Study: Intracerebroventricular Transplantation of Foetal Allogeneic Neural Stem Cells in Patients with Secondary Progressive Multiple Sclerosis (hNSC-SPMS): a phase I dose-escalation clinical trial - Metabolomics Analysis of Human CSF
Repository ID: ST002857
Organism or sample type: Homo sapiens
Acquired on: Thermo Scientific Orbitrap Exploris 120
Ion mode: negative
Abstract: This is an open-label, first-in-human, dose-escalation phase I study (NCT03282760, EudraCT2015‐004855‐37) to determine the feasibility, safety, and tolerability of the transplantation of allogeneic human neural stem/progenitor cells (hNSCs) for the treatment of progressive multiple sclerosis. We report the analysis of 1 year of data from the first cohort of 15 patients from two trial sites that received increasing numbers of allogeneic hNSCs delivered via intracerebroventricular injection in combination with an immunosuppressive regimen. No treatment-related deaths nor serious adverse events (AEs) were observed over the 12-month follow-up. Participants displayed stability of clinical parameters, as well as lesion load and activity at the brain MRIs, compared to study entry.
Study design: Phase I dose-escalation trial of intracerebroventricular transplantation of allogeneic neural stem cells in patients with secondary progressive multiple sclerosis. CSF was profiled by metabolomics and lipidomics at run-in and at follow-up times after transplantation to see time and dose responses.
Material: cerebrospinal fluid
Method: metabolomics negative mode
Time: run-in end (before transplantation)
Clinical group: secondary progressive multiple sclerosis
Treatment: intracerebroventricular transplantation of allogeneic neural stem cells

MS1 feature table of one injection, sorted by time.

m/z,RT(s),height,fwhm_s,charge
672.435,47,1.8e5,5,-
255.107,47,1.6e5,3,-
567.986,47,1.5e5,1,-
860.938,47,1.3e5,2,-
584.939,47,8.2e5,6,-
868.925,47,7.7e5,6,1
577.949,47,6.9e5,6,-
538.965,47,5.4e5,6,-
644.929,47,5.3e5,5,-
524.967,47,5.2e5,6,-
772.907,47,4.2e5,6,-
517.959,47,4.1e5,5,-
589.930,47,3.9e5,6,-
528.932,47,3.7e5,6,-
655.959,47,2.9e5,4,-
803.959,47,2.7e5,6,-
642.912,47,2.7e5,5,-
521.924,47,2.7e5,4,-
637.921,47,2.6e5,6,-
802.896,47,2.5e5,6,-
698.918,47,2.5e5,4,-
850.875,47,2.4e5,5,-
701.456,47,2.4e5,4,-
852.892,47,2.2e5,3,-
599.934,47,1.9e5,3,-
750.894,47,1.9e5,5,-
657.917,47,1.9e5,4,-
563.933,47,1.8e5,2,-
669.956,47,1.6e5,2,-
519.971,47,1.6e5,4,-
586.974,47,1.1e6,6,2
622.916,47,9.4e5,6,1
639.957,47,9.3e5,6,2
659.952,47,9.1e5,6,-
545.973,47,8.0e5,6,-
627.976,47,7.9e5,6,-
632.949,47,7.9e5,6,-
844.964,47,7.7e5,6,1
647.971,47,7.3e5,6,-
671.933,47,7.0e5,4,-
663.918,47,5.8e5,3,-
610.935,47,5.7e5,5,-
712.935,47,5.6e5,5,-
815.943,47,5.1e5,2,-
810.883,47,4.3e5,6,1
607.472,47,4.2e5,5,-
667.939,47,3.8e5,2,-
164.978,47,3.7e5,10,-
626.937,47,3.6e5,5,-
724.916,47,3.3e5,5,-
757.901,47,3.3e5,4,1
798.903,47,3.2e5,2,-
697.911,47,3.0e5,6,-
562.926,47,3.0e5,5,-
497.963,47,3.0e5,6,-
880.906,47,2.9e5,4,-
693.440,47,2.9e5,6,-
614.958,47,2.9e5,5,-
716.900,47,2.8e5,5,-
649.009,47,2.7e5,3,-
681.460,47,2.6e5,6,-
839.904,47,2.6e5,5,1
796.955,47,2.4e5,2,-
717.907,47,2.4e5,5,-
778.935,47,2.4e5,6,-
674.452,47,2.3e5,6,-
734.442,47,2.2e5,1,-
849.937,47,2.2e5,1,-
722.461,47,2.2e5,2,-
635.905,47,2.1e5,5,-
861.918,47,2.1e5,5,-
903.006,47,2.0e5,2,-
902.919,47,2.0e5,2,-
621.470,47,1.9e5,2,-
127.038,47,1.8e5,3,-
794.909,47,1.8e5,2,-
578.928,47,1.7e5,2,-
576.998,47,1.5e5,2,-
835.939,47,1.5e5,1,-
510.980,47,1.3e5,2,-
403.000,48,8.2e5,6,-
485.003,48,8.0e5,6,-
579.967,48,6.6e5,6,-
673.950,48,5.9e5,6,-
700.954,48,5.6e5,4,-
536.948,48,5.6e5,5,-
741.956,48,4.4e5,6,-
745.920,48,4.3e5,5,-
599.457,48,3.6e5,4,-
820.916,48,3.1e5,2,-
672.971,48,2.9e5,7,-
660.454,48,2.9e5,6,-
648.951,48,2.9e5,2,-
659.924,48,2.7e5,5,-
470.988,48,2.6e5,8,-
227.101,48,2.5e5,4,-
856.945,48,2.5e5,2,-
736.896,48,2.4e5,4,-
652.439,48,2.4e5,6,-
669.479,48,1.9e5,3,-
739.920,48,1.9e5,2,-
713.914,48,1.8e5,2,-
590.968,48,5.9e5,7,-
799.910,48,3.1e5,5,-
693.918,48,2.8e5,3,-
592.449,48,2.8e5,5,2
594.961,48,2.7e5,6,-
679.919,48,2.5e5,2,-
712.963,48,2.4e5,7,-
712.907,48,2.0e5,3,-
741.928,48,1.9e5,3,-
183.014,48,1.1e5,2,-
548.957,48,4.5e5,7,-
466.954,48,3.9e5,7,-
656.910,48,3.5e5,6,-
581.914,48,3.1e5,4,-
614.929,48,2.9e5,7,-
565.940,48,2.4e5,4,-
601.911,48,1.9e5,5,-
916.847,48,1.8e5,3,-
678.882,48,1.4e5,2,-
654.893,48,1.3e5,1,-
344.958,48,4.3e5,7,-
278.986,48,2.3e5,7,-
534.941,48,1.8e5,6,-
834.843,48,1.3e5,2,-
422.949,48,1.3e5,4,-
73.030,48,1.3e5,29,-
100.934,48,1.2e5,2,-
156.991,49,5.6e5,8,-
502.936,49,4.5e5,8,-
532.926,49,2.8e5,2,-
580.905,49,2.8e5,7,-
686.870,49,2.6e5,5,-
608.900,49,2.6e5,6,-
752.841,49,1.9e5,1,-
572.918,49,1.9e5,7,-
648.893,49,1.6e5,1,-
638.890,49,1.4e5,1,-
434.949,49,1.1e6,7,-
215.033,49,7.1e5,1,-
474.941,49,6.8e5,6,-
262.955,49,5.2e5,5,-
540.913,49,5.0e5,4,-
564.874,49,4.5e5,2,-
646.877,49,3.5e5,2,-
542.929,49,2.6e5,7,-
384.951,49,2.5e5,7,-
94.981,49,2.2e5,6,-
556.887,49,1.6e5,1,-
714.864,49,1.4e5,1,-
566.890,49,1.4e5,2,-
452.938,49,1.4e5,2,-
370.935,49,1.3e5,2,-
218.950,49,1.2e5,3,-
686.812,49,1.2e5,2,-
426.935,49,1.0e5,2,-
596.879,49,9.9e4,2,-
492.907,49,9.6e4,2,-
552.894,49,8.3e4,1,-
173.009,49,8.2e4,1,-
352.945,49,1.3e6,3,1
458.910,49,5.9e5,2,-
420.933,49,4.1e5,2,-
173.104,49,3.7e5,4,-
588.835,49,3.3e5,2,-
302.948,49,3.1e5,2,-
460.925,49,2.9e5,2,-
670.838,49,2.6e5,2,-
368.919,49,2.4e5,3,-
450.923,49,2.4e5,2,-
604.867,49,2.3e5,2,-
217.030,49,2.0e5,2,-
408.912,49,1.9e5,2,-
526.897,49,1.9e5,2,-
490.915,49,1.5e5,2,-
226.996,49,1.4e5,1,-
410.904,49,1.4e5,3,-
604.809,49,1.4e5,2,-
514.876,49,1.3e5,2,-
550.859,49,1.2e5,2,-
824.725,49,1.2e5,2,-
632.861,49,1.2e5,2,-
288.932,49,1.2e5,2,-
326.966,49,1.2e5,2,-
154.062,49,1.0e5,2,-
340.946,49,9.9e4,2,-
590.851,49,9.9e4,1,-
620.840,49,9.0e4,2,-
840.756,49,8.2e4,2,-
104.954,49,8.0e4,2,-
768.815,49,7.1e4,2,-
392.938,50,8.7e5,2,-
272.958,50,7.0e5,3,-
482.871,50,4.2e5,2,-
338.930,50,4.0e5,3,-
498.902,50,3.9e5,2,-
612.797,50,2.9e5,2,-
378.922,50,2.6e5,2,-
326.909,50,2.4e5,3,-
444.894,50,2.1e5,2,-
628.828,50,2.0e5,2,-
474.884,50,1.8e5,2,-
694.800,50,1.7e5,2,-
734.792,50,1.5e5,2,-
652.789,50,1.5e5,1,-
344.932,50,1.5e5,3,-
432.873,50,1.3e5,3,-
484.887,50,1.3e5,2,-
776.802,50,1.2e5,1,-
248.939,50,1.2e5,3,-
312.914,50,1.2e5,3,-
144.975,50,1.1e5,4,-
538.837,50,1.0e5,2,-
406.917,50,9.9e4,1,-
734.734,50,9.0e4,2,-
402.883,50,8.8e4,2,-
644.802,50,8.6e4,1,-
258.942,50,8.2e4,2,-
367.882,50,8.1e4,1,-
758.753,50,7.8e4,2,-
710.774,50,7.0e4,2,-
408.883,50,6.6e4,1,-
840.699,50,6.6e4,1,-
162.960,50,1.1e6,4,-
310.935,50,1.1e6,3,-
228.932,50,9.9e5,3,-
182.989,50,7.1e5,10,-
376.907,50,6.9e5,2,-
190.955,50,6.1e5,3,-
100.986,50,6.0e5,12,-
416.899,50,5.1e5,2,-
244.963,50,4.1e5,3,-
188.939,50,4.1e5,3,-
334.896,50,4.0e5,2,-
400.868,50,3.9e5,2,-
522.864,50,3.0e5,2,-
256.927,50,2.7e5,3,-
506.832,50,2.5e5,2,-
244.906,50,2.3e5,3,-
296.919,50,2.2e5,2,-
546.825,50,2.0e5,2,-
74.962,50,1.9e5,8,-
440.860,50,1.8e5,2,-
328.901,50,1.7e5,4,-
718.761,50,1.6e5,2,-
92.928,50,1.4e5,15,-
140.978,50,1.4e5,4,-
498.845,50,1.3e5,2,-
368.893,50,1.3e5,3,-
362.891,50,1.3e5,2,-
178.934,50,1.2e5,4,-
230.947,50,1.0e5,2,-
628.770,50,9.9e4,2,-
168.973,50,8.0e4,4,-
416.842,50,8.0e4,2,-
468.855,50,7.9e4,1,-
516.868,50,7.4e4,2,-
522.806,50,7.2e4,2,-
131.083,50,6.5e4,2,-
456.835,50,6.5e4,2,-
206.929,50,6.4e4,4,-
774.727,50,6.4e4,1,-
222.937,50,3.9e5,5,-
220.945,50,3.3e5,4,-
268.924,50,3.1e5,2,-
286.916,50,2.9e5,3,-
180.926,50,2.5e5,4,-
294.904,50,2.3e5,2,-
304.940,50,1.9e5,4,-
392.881,50,1.7e5,3,-
206.950,50,1.5e5,3,-
246.898,50,1.3e5,3,-
184.968,50,1.1e5,3,-
264.926,50,9.9e4,3,-
450.897,50,9.7e4,3,-
350.870,50,9.6e4,3,-
152.978,50,8.9e4,2,-
290.924,50,8.9e4,2,-
220.919,50,7.4e4,4,-
540.830,50,7.2e4,2,-
150.962,50,7.2e4,3,-
180.952,50,7.0e4,4,-
198.963,50,6.7e4,2,-
262.929,50,2.7e5,4,-
306.937,50,6.6e4,2,-
224.934,51,1.4e5,5,-
176.984,51,7.2e4,4,-
122.968,51,2.2e5,5,-
93.021,51,1.2e5,15,-
156.965,51,9.0e4,5,-
208.921,51,8.2e4,4,-
85.029,51,7.2e4,2,-
151.026,53,6.3e5,1,-
117.929,53,2.0e5,5,-
180.067,53,1.0e6,1,1
135.031,53,2.8e5,1,-
136.892,53,2.8e5,15,-
262.070,53,1.2e5,1,-
191.020,53,8.6e4,10,-
202.049,53,7.8e4,1,-
181.051,53,6.7e4,1,-
157.013,53,6.5e4,1,-
134.895,54,8.1e5,16,-
131.071,54,2.8e5,1,-
243.062,54,1.4e5,1,-
130.087,54,1.1e6,2,1
115.040,54,1.9e5,5,-
212.090,54,1.3e5,2,-
135.895,54,1.0e5,14,-
170.080,54,7.5e4,2,-
96.970,54,1.4e5,37,-
117.929,55,2.1e5,2,-
194.906,55,6.7e5,9,-
195.906,56,9.0e4,9,-
121.030,57,7.2e4,22,-
193.963,58,7.9e4,20,-
114.934,58,1.1e5,13,-
241.018,59,6.3e4,11,-
126.965,60,5.2e5,9,-
74.025,60,1.6e5,4,-
91.022,60,1.2e5,5,-
192.965,60,6.5e4,26,-
113.024,64,7.5e4,3,-
129.056,64,6.6e5,8,1
91.022,64,1.1e5,4,-
68.014,64,1.5e5,54,-
194.906,65,1.5e5,8,-
92.928,66,1.2e5,5,-
94.925,67,8.6e4,29,-
120.032,67,2.0e5,9,-
126.965,69,5.2e5,2,-
92.928,69,1.0e5,2,-
91.022,70,1.1e5,6,-
120.032,70,2.0e5,3,-
114.934,71,1.1e5,8,-
316.979,71,9.2e4,22,-
109.041,71,6.4e4,30,-
164.072,71,4.9e5,14,1
98.025,71,1.8e5,32,1
126.965,71,4.9e5,3,-
157.123,71,9.5e4,34,-
74.025,72,1.9e5,28,-
93.021,72,1.1e5,26,-
83.025,72,4.4e5,54,-
120.032,72,1.9e5,4,-
176.981,73,1.2e5,21,-
116.972,73,1.2e5,2,-
161.046,74,1.8e5,1,-
91.022,74,9.5e4,1,-
283.029,74,4.2e5,27,-
163.840,74,1.2e5,15,-
165.837,74,8.6e4,19,-
75.009,75,1.5e5,4,-
91.022,75,9.0e4,1,-
287.011,75,1.4e5,18,-
114.934,75,1.3e5,5,-
116.973,75,1.1e5,29,-
329.022,75,1.0e5,21,1
159.015,75,5.2e5,31,1
222.977,75,1.1e5,33,-
144.999,76,1.2e5,26,-
189.007,76,4.1e5,39,1
173.995,77,7.2e4,25,-
285.026,77,6.6e4,14,-
203.023,77,1.1e6,39,1
301.027,77,2.0e5,19,-
184.010,78,8.2e4,25,-
117.004,78,7.7e4,21,-
312.823,78,6.8e4,61,-
334.977,78,8.2e4,20,-
160.016,78,7.6e4,26,-
343.037,78,1.5e5,20,1
172.994,78,4.8e5,25,-
114.934,79,1.4e5,26,-
160.936,79,8.4e4,14,-
236.992,79,2.7e5,32,-
120.032,79,2.0e5,8,-
113.036,79,7.0e4,59,-
335.975,79,6.8e4,38,-
161.046,79,2.4e5,10,-
96.960,79,1.8e5,4,-
203.030,79,1.7e5,38,-
97.041,79,7.4e4,53,-
91.022,80,8.9e4,6,-
103.040,81,2.2e5,1,-
112.986,82,1.6e5,4,-
160.936,83,7.0e4,2,-
126.965,87,5.4e5,27,-
112.986,87,1.7e5,4,-
96.960,87,1.7e5,9,-
115.051,87,9.7e4,54,-
103.040,87,2.4e5,17,1
188.013,88,1.2e5,21,-
112.986,89,1.4e5,3,-
91.022,89,1.0e5,7,-
134.895,91,1.3e5,12,-
91.022,91,8.4e4,2,-
96.960,92,1.7e5,4,-
112.986,92,1.4e5,2,-
